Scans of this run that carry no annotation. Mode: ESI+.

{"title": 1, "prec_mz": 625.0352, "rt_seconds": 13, "mz_values": [622.0292, 623.0313, 540.0065, 558.0186, 477.9894, 475.9940, 541.0074, 393.9706, 455.9888, 415.9718, 331.9511], "intensity_values": [100, 36, 15, 5, 5, 5, 4, 4, 3, 3, 2]}

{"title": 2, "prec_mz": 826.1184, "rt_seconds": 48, "mz_values": [622.0291, 188.0701, 623.0325, 205.0966, 189.0739, 540.0063, 146.0594], "intensity_values": [100, 30, 13, 8, 4, 2, 2]}

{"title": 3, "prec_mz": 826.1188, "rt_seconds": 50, "mz_values": [622.0288, 188.0708, 623.0325, 205.0970, 189.0739, 146.0603], "intensity_values": [100, 29, 14, 9, 3, 2]}

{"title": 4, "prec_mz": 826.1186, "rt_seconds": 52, "mz_values": [622.0290, 188.0703, 623.0340, 205.0968, 146.0604, 189.0738, 540.0067, 624.0349], "intensity_values": [100, 34, 13, 9, 4, 4, 3, 2]}

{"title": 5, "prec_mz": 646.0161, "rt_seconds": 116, "mz_values": [644.0080, 472.1808, 463.9872, 303.1169, 608.2797, 462.0803, 622.0400, 166.0850, 550.1749, 384.1752, 564.0930, 628.3264, 547.0103, 309.1130], "intensity_values": [100, 11, 7, 7, 7, 7, 7, 6, 6, 6, 6, 6, 6, 6]}

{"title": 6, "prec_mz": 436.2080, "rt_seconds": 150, "mz_values": [162.0912, 163.0953, 112.1145, 275.1776, 204.1409, 120.0788, 305.1089, 323.1348, 146.0982, 130.1082, 167.0804, 214.0509, 265.0664, 193.0916], "intensity_values": [100, 33, 14, 13, 12, 9, 8, 8, 7, 7, 7, 6, 6, 6]}

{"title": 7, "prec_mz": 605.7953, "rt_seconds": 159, "mz_values": [201.1234, 229.1194, 202.1263, 493.2638, 141.1019, 234.1430, 230.1222, 290.0966, 377.1297, 175.0721, 183.1134, 406.2228, 298.1387, 242.1148], "intensity_values": [100, 22, 18, 15, 14, 13, 13, 12, 12, 12, 12, 9, 8, 7]}

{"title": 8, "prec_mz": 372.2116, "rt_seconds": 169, "mz_values": [112.1133, 98.0969, 211.1786, 273.1453, 370.2328, 324.2245, 110.0724, 156.0801, 120.0821, 113.1136, 199.0671, 212.1842, 83.0628, 325.2307], "intensity_values": [100, 69, 51, 24, 21, 15, 15, 11, 7, 7, 6, 5, 5, 4]}

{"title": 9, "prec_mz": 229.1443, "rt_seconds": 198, "mz_values": [214.1204, 213.1138, 197.1177, 196.1120, 215.1237, 212.1062, 184.1127, 198.1190, 185.1167, 169.0902, 170.0952, 107.0730, 184.0830, 216.1277], "intensity_values": [100, 63, 62, 31, 23, 23, 16, 12, 11, 4, 4, 4, 3, 3]}

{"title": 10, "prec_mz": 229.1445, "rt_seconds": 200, "mz_values": [214.1208, 213.1135, 197.1180, 196.1107, 184.1118, 212.1063, 185.1166, 198.1223, 169.0874, 215.1229, 107.0743, 170.0948, 182.0937, 183.0771], "intensity_values": [100, 86, 52, 31, 28, 25, 14, 11, 10, 9, 7, 6, 4, 4]}

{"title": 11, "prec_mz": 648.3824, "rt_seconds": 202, "mz_values": [321.1433, 229.1554, 303.1315, 648.3770, 261.1229, 129.1039, 397.2024, 584.3404, 169.0996, 319.1269, 322.1478, 284.1271, 285.1242, 492.1829], "intensity_values": [100, 50, 34, 23, 18, 17, 12, 12, 12, 11, 10, 10, 10, 10]}

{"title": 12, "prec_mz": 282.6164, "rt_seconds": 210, "mz_values": [183.1012, 197.1186, 182.0940, 198.1214, 196.1096, 200.1045, 143.0708, 169.0888, 184.1114, 109.0621, 117.0616, 167.0868, 218.1146, 169.0644], "intensity_values": [100, 75, 18, 13, 9, 9, 9, 8, 8, 8, 7, 7, 6, 6]}

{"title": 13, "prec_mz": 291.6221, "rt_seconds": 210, "mz_values": [197.1183, 211.1338, 106.0718, 214.1207, 196.1115, 198.1202, 210.1259, 212.1404, 183.1036, 229.1438, 137.0452, 182.0937, 98.0548, 213.1465], "intensity_values": [100, 41, 36, 21, 21, 15, 14, 14, 12, 9, 8, 8, 7, 6]}

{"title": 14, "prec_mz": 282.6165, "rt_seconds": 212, "mz_values": [197.1180, 183.1022, 198.1251, 184.1068, 196.1123, 182.0960, 211.1345, 106.0713, 214.1177, 239.1135, 240.1299, 210.1230, 196.0751, 215.1208], "intensity_values": [100, 72, 16, 15, 15, 13, 12, 10, 9, 8, 7, 6, 5, 5]}

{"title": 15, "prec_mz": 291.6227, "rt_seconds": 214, "mz_values": [197.1182, 106.0715, 211.1339, 198.1216, 214.1201, 229.1432, 212.1397, 196.1113, 183.1051, 120.0452, 98.0566, 167.0812, 148.0381, 215.1241], "intensity_values": [100, 32, 26, 18, 16, 14, 12, 10, 8, 5, 5, 4, 4, 4]}

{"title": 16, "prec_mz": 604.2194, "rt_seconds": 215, "mz_values": [211.1331, 212.1372, 197.1191, 210.1282, 478.2621, 110.0729, 330.2118, 352.1895, 120.0801, 458.2292, 557.1391, 168.0942, 182.0846, 228.1029], "intensity_values": [100, 12, 12, 7, 5, 5, 4, 4, 3, 3, 3, 3, 3, 3]}

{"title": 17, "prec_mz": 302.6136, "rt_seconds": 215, "mz_values": [197.1181, 211.1332, 183.1039, 182.0925, 196.1103, 210.1239, 212.1413, 198.1248, 198.1436, 129.1016, 175.0392, 181.0867, 146.0596, 145.0772], "intensity_values": [100, 48, 18, 16, 14, 8, 8, 7, 7, 5, 5, 4, 4, 4]}

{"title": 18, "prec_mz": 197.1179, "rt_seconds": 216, "mz_values": [197.1176, 182.0941, 155.0840, 154.0748, 168.0905, 181.0859, 166.0760, 155.1190, 136.0752, 153.0849], "intensity_values": [100, 62, 35, 21, 15, 13, 12, 9, 8, 7]}

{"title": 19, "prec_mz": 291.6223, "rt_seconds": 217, "mz_values": [197.1178, 211.1330, 106.0713, 198.1216, 214.1198, 229.1447, 98.0564, 212.1401, 196.1107, 183.1025, 120.0450, 210.1274, 212.1059, 199.1142], "intensity_values": [100, 30, 29, 22, 14, 12, 11, 10, 9, 6, 5, 4, 4, 3]}

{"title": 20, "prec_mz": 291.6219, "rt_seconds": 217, "mz_values": [197.1182, 211.1344, 106.0716, 198.1220, 214.1205, 229.1455, 212.1392, 98.0551, 196.1118, 120.0431, 148.0387, 213.1175, 225.1486, 199.1250], "intensity_values": [100, 32, 28, 28, 18, 14, 11, 11, 10, 9, 6, 6, 5, 5]}

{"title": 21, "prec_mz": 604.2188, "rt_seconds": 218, "mz_values": [211.1340, 212.1366, 520.2327, 210.1264, 183.1017, 120.0819, 201.1246, 229.1187, 476.2402, 197.1201, 353.1844, 186.1310, 522.2342, 195.1128], "intensity_values": [100, 12, 10, 8, 8, 7, 7, 7, 6, 6, 5, 5, 5, 5]}

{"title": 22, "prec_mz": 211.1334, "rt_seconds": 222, "mz_values": [211.1322, 195.1026, 196.1064, 168.0907, 166.0748, 194.0969, 199.0857, 197.1111, 167.0853, 130.0625, 169.0947, 136.9580, 149.0191, 145.0141], "intensity_values": [100, 46, 36, 23, 13, 11, 9, 9, 8, 7, 5, 5, 4, 4]}

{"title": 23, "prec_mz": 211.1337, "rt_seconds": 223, "mz_values": [211.1339, 195.1031, 196.1067, 166.0787, 199.0728, 168.0943, 195.1358, 197.1128, 107.0530, 169.0987, 134.9966, 209.0698, 204.0848, 130.0612], "intensity_values": [100, 56, 41, 23, 17, 15, 15, 14, 9, 8, 7, 6, 5, 5]}

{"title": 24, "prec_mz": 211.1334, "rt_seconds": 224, "mz_values": [211.1334, 195.1030, 196.1087, 168.0920, 197.1123, 169.0949, 167.0799, 199.0728, 209.1127, 183.0987, 166.0807, 196.0629, 170.0717, 198.0638], "intensity_values": [100, 84, 36, 25, 20, 16, 14, 12, 9, 9, 6, 6, 6, 6]}

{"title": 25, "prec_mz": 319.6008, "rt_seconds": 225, "mz_values": [197.1190, 211.1328, 198.1228, 212.1371, 314.1756, 196.1092, 207.1034, 271.1102, 233.1306, 228.1333, 195.1051, 212.1013, 300.1121, 173.0690], "intensity_values": [100, 27, 21, 17, 12, 12, 9, 9, 9, 8, 8, 8, 8, 8]}

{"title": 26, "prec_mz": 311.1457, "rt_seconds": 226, "mz_values": [211.1328, 197.1188, 196.1101, 198.1250, 106.0719, 210.1281, 146.0614, 212.1373, 132.0464, 230.1176, 183.1067, 229.1483, 292.1554, 145.0540], "intensity_values": [100, 76, 29, 23, 20, 16, 13, 10, 6, 6, 6, 5, 5, 5]}

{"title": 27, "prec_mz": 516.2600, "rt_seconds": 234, "mz_values": [227.1279, 516.2581, 213.1125, 228.1340, 212.1038, 197.1175, 214.1160, 501.2376, 226.1223, 183.1006, 513.2676, 496.2495, 224.1134, 165.0627], "intensity_values": [100, 71, 53, 17, 9, 9, 8, 7, 7, 5, 4, 3, 3, 3]}

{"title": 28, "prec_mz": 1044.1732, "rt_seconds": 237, "mz_values": [258.1446, 316.1499, 169.0976, 173.1276, 259.1465, 1044.1693, 141.1016, 329.1833, 201.1206, 548.2318, 330.1088, 197.1179, 447.1925, 231.1013], "intensity_values": [100, 33, 26, 17, 14, 8, 7, 7, 6, 6, 6, 5, 5, 4]}

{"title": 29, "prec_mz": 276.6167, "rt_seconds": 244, "mz_values": [183.1021, 197.1178, 184.1070, 182.0963, 198.1224, 169.0874, 272.1420, 119.0723, 200.1043, 151.0873, 196.1111, 181.0864, 121.0525, 166.0743], "intensity_values": [100, 22, 11, 10, 9, 5, 5, 4, 3, 3, 3, 3, 2, 2]}

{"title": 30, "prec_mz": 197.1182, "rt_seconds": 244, "mz_values": [197.1177, 155.0855, 182.0938, 154.0750, 181.0892, 183.0951, 156.0883, 195.1015, 166.0794, 167.0791, 107.0872, 158.0911, 131.0048, 105.0331], "intensity_values": [100, 52, 47, 45, 35, 25, 12, 11, 9, 7, 5, 5, 5, 4]}

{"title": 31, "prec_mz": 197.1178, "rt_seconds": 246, "mz_values": [197.1172, 182.0942, 155.0845, 195.1043, 181.0863, 183.1030, 154.0740, 168.0955, 113.9637, 180.0747, 108.0537, 156.1101, 129.0682, 166.0756], "intensity_values": [100, 51, 47, 17, 14, 9, 8, 7, 7, 5, 5, 5, 5, 5]}

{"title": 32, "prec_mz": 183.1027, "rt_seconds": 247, "mz_values": [183.1022, 166.0760, 181.0866, 167.0767, 180.0812, 168.0777, 165.0682, 153.0683, 154.0736, 143.0732, 169.0646, 156.0876, 142.0790, 117.0601], "intensity_values": [100, 85, 58, 21, 19, 16, 15, 6, 4, 4, 3, 3, 3, 3]}

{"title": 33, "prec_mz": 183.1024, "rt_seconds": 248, "mz_values": [183.1019, 166.0754, 181.0860, 167.0750, 165.0690, 180.0820, 116.0608, 169.0633, 155.0827, 168.0777, 154.0735, 142.0626, 144.0776, 164.0633], "intensity_values": [100, 69, 47, 21, 14, 12, 7, 7, 7, 6, 6, 6, 5, 5]}

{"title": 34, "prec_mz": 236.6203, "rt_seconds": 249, "mz_values": [183.1019, 166.0751, 184.1072, 182.0945, 181.0853, 199.0729, 167.0886, 167.0746, 104.0597, 165.0716, 180.0772, 168.0777, 185.1187, 91.0549], "intensity_values": [100, 20, 19, 14, 14, 11, 5, 5, 4, 4, 4, 3, 3, 3]}

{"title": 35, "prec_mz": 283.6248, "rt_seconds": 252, "mz_values": [197.1180, 211.1333, 198.1220, 196.1112, 212.1399, 183.1039, 119.0732, 158.0952, 214.1218], "intensity_values": [100, 17, 15, 10, 8, 4, 3, 3, 3]}

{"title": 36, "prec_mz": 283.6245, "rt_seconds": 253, "mz_values": [197.1178, 211.1337, 198.1223, 196.1109, 212.1407, 183.1039, 158.0955, 214.1209, 210.1258], "intensity_values": [100, 16, 12, 10, 6, 5, 3, 3, 2]}

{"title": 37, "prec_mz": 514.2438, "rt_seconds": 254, "mz_values": [211.1336, 212.1367, 197.1180, 210.1269, 196.1119, 514.2443], "intensity_values": [100, 13, 11, 9, 2, 2]}

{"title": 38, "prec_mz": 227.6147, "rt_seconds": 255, "mz_values": [183.1024, 166.0771, 184.1066, 182.0945, 199.0723, 92.0567, 200.0768, 144.0442, 167.0805, 115.0532, 172.0389, 142.0779, 163.0587, 141.0686], "intensity_values": [100, 24, 22, 15, 13, 11, 10, 7, 5, 5, 5, 5, 5, 5]}

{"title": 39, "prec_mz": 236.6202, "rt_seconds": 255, "mz_values": [183.1018, 184.1060, 166.0758, 182.0950, 199.0728, 172.0381, 167.0804, 181.0861, 144.0446, 116.0502, 92.0560, 146.0595, 168.0796, 165.0699], "intensity_values": [100, 19, 18, 12, 12, 11, 7, 7, 5, 5, 5, 4, 3, 3]}

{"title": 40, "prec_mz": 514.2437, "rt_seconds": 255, "mz_values": [211.1333, 197.1180, 212.1365, 210.1271], "intensity_values": [100, 15, 11, 7]}

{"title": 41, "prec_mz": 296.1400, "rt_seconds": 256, "mz_values": [197.1175, 183.1025, 198.1211, 230.1526, 120.0814, 182.0946, 196.1117, 181.0862, 184.1053, 232.1350, 155.0837, 231.1546, 169.0889, 199.1278], "intensity_values": [100, 33, 20, 17, 13, 11, 9, 6, 6, 3, 3, 3, 2, 2]}

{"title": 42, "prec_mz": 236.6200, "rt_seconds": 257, "mz_values": [183.1023, 184.1069, 166.0762, 182.0941, 172.0388, 167.0797, 199.0737, 146.0617, 116.0494, 144.0476, 181.0875, 165.0672, 130.0730, 200.0755], "intensity_values": [100, 20, 18, 13, 12, 9, 8, 6, 5, 5, 5, 5, 3, 2]}

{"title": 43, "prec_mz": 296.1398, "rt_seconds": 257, "mz_values": [197.1186, 183.1018, 120.0817, 230.1521, 198.1217, 211.1322, 155.0853, 184.1049, 196.1106, 182.0977, 231.1572, 238.0334, 181.0839, 209.1173], "intensity_values": [100, 43, 26, 23, 21, 10, 10, 10, 9, 5, 5, 5, 4, 4]}

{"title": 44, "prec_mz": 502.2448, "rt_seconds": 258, "mz_values": [197.1176, 198.1212, 213.1130, 196.1104, 159.0900, 183.1062], "intensity_values": [100, 15, 14, 6, 2, 2]}

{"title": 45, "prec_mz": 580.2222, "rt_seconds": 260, "mz_values": [211.1334, 212.1385, 500.2606, 210.1314, 227.1281, 197.1168, 182.1013, 501.2723, 110.0722, 225.1131, 184.1044, 291.1345, 156.0804, 183.1011], "intensity_values": [100, 13, 11, 11, 6, 5, 5, 5, 4, 4, 3, 3, 3, 3]}

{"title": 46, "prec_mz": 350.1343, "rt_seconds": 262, "mz_values": [211.1344, 197.1178, 198.1230, 196.1095, 212.1399, 341.1591, 210.1286, 166.0815, 91.0577, 288.1554, 221.1270, 177.0797, 146.0644, 331.2378], "intensity_values": [100, 63, 26, 24, 14, 8, 7, 6, 6, 6, 6, 5, 5, 5]}

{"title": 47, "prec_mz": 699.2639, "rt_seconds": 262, "mz_values": [211.1340, 212.1356, 210.1290, 183.1024, 195.1044, 129.1030, 213.1392, 192.1033], "intensity_values": [100, 20, 12, 3, 3, 2, 2, 2]}

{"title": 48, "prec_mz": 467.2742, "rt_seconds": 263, "mz_values": [183.1024, 139.0496, 467.2751, 182.0957, 184.1065, 121.0414], "intensity_values": [100, 18, 13, 10, 8, 2]}

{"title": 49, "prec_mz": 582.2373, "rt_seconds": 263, "mz_values": [211.0970, 197.1183, 211.1342, 212.0991, 210.0893, 212.1351, 198.1199, 183.1027, 580.4550, 579.4576, 196.1109, 580.2764, 561.4408, 580.3470], "intensity_values": [100, 47, 43, 16, 9, 7, 5, 5, 5, 5, 3, 3, 2, 2]}

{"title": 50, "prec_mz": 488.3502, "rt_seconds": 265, "mz_values": [197.1177, 406.3781, 198.1217, 318.2780, 389.3524, 183.1013, 407.3810, 390.3590, 196.1118, 319.2849, 332.2933, 199.1237, 486.3203], "intensity_values": [100, 27, 26, 23, 15, 12, 8, 4, 4, 4, 3, 3, 2]}

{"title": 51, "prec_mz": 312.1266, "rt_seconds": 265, "mz_values": [197.1179, 198.1193, 211.1342, 196.1113, 183.1022, 230.1547, 195.1022, 121.1020, 212.1381, 278.0644, 172.0384, 120.0878, 231.1591, 149.0569], "intensity_values": [100, 22, 11, 9, 8, 6, 5, 5, 5, 4, 4, 4, 4, 4]}

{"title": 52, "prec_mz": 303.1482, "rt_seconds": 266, "mz_values": [197.1177, 211.1339, 198.1218, 212.1391, 196.1113, 119.0733, 183.1034, 230.1539, 210.1280, 120.0800, 286.1589, 158.0951], "intensity_values": [100, 52, 16, 15, 11, 6, 4, 4, 4, 3, 3, 2]}

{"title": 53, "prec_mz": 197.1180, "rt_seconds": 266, "mz_values": [197.1179, 182.0946, 155.0840, 181.0875, 166.0730, 195.1029, 183.0985, 154.0788, 167.0846, 156.0888, 153.0692, 165.0708, 157.0859, 180.0793], "intensity_values": [100, 54, 35, 15, 12, 12, 10, 9, 6, 5, 4, 4, 4, 4]}

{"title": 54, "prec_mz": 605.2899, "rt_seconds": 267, "mz_values": [211.1337, 211.0971, 212.1363, 210.1270, 197.1192, 212.1024], "intensity_values": [100, 23, 16, 7, 4, 3]}

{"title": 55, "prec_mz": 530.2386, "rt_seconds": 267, "mz_values": [225.1127, 197.1181, 183.1025, 198.1209, 226.1154, 211.1326, 224.1071, 184.0844, 512.3364, 184.1056, 196.1128, 432.7012, 110.0709, 528.3097], "intensity_values": [100, 47, 38, 16, 12, 8, 8, 7, 7, 6, 3, 3, 2, 2]}

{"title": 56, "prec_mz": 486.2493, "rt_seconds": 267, "mz_values": [197.1183, 198.1212, 196.1117, 183.1022], "intensity_values": [100, 25, 13, 3]}

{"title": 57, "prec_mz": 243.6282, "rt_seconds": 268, "mz_values": [183.1022, 197.1187, 182.0957, 184.1065, 198.1229, 196.1109, 166.0732, 169.0881, 181.0881, 167.0756, 146.0606, 155.0830], "intensity_values": [100, 31, 19, 16, 10, 4, 4, 4, 3, 2, 2, 2]}

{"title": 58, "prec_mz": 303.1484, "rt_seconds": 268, "mz_values": [197.1185, 211.1343, 198.1211, 212.1394, 196.1123, 210.1267, 286.1571, 183.1021, 120.0807, 230.1517, 158.0976, 195.1022, 119.0732, 185.1171], "intensity_values": [100, 55, 15, 14, 13, 7, 5, 5, 5, 4, 4, 4, 3, 2]}

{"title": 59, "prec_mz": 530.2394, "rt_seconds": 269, "mz_values": [225.1129, 183.1027, 226.1164, 184.0869, 224.1073, 182.0951], "intensity_values": [100, 28, 15, 9, 6, 2]}

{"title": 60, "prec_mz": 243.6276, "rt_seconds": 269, "mz_values": [183.1028, 182.0953, 197.1178, 184.1087, 144.0418, 170.0902, 228.2296, 181.0835, 166.0752, 143.0851, 129.0596, 200.1052, 91.0470, 206.0937], "intensity_values": [100, 21, 21, 12, 8, 8, 7, 7, 6, 6, 6, 5, 5, 5]}

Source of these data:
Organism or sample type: Mus musculus
Acquired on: impact
Study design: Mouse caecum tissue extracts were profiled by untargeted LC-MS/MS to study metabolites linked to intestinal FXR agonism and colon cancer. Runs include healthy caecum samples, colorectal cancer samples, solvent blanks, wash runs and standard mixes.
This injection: extract: methanol-water (1:1); health: healthy; method: C18 RP-UHPLC, Bruker Maxis Impact, positive ESI; material: caecum tissue
Project: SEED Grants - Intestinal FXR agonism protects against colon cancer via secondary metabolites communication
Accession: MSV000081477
